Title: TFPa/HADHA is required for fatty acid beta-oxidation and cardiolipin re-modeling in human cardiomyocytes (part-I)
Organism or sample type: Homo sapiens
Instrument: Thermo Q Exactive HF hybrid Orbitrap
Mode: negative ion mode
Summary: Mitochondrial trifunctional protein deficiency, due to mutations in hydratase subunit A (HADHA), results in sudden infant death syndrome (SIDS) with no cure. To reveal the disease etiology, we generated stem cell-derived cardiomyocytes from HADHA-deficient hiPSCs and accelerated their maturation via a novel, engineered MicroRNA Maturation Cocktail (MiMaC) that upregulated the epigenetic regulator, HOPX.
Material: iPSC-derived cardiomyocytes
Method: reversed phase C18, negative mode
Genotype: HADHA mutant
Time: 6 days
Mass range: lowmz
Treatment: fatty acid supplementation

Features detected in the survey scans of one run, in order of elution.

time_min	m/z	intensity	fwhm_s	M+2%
5.77	145.051	1.5e5	7	-
5.77	144.019	1.3e5	5	-
5.77	886.616	1.1e5	2	-
5.79	882.624	2.2e5	3	-
5.79	780.567	1.4e5	3	-
5.79	297.244	1.2e5	2	-
5.79	896.640	6.1e5	4	17
5.79	114.935	2.1e5	15	-
5.79	112.984	1.5e5	6	-
5.80	212.925	1.9e5	2	-
5.80	211.229	1.7e5	2	-
5.81	792.556	5.0e5	5	-
5.81	635.537	3.3e5	5	-
5.81	202.987	1.7e5	7	-
5.81	840.615	1.4e5	5	-
5.82	212.134	5.8e5	3	-
5.82	782.533	4.5e5	4	-
5.82	854.629	4.1e5	4	-
5.82	830.629	3.5e5	5	-
5.82	212.056	2.3e5	5	-
5.82	122.035	2.1e5	9	-
5.82	800.455	1.6e5	4	-
5.82	149.135	1.4e5	4	-
5.83	589.498	7.1e5	5	-
5.83	584.526	4.3e5	4	-
5.83	152.635	2.9e5	4	-
5.83	175.132	2.7e5	4	-
5.83	149.132	2.5e5	4	-
5.83	793.559	2.4e5	4	-
5.83	607.543	2.1e5	4	-
5.83	152.639	1.6e5	4	-
5.83	175.137	1.6e5	4	-
5.83	651.533	1.4e5	3	-
5.84	212.128	5.9e5	6	-
5.85	134.893	5.6e5	6	-
5.85	139.006	3.8e5	7	-
5.85	159.975	3.3e5	8	-
5.85	101.932	2.9e5	8	-
5.85	833.552	2.2e5	5	-
5.85	601.517	1.7e5	3	-
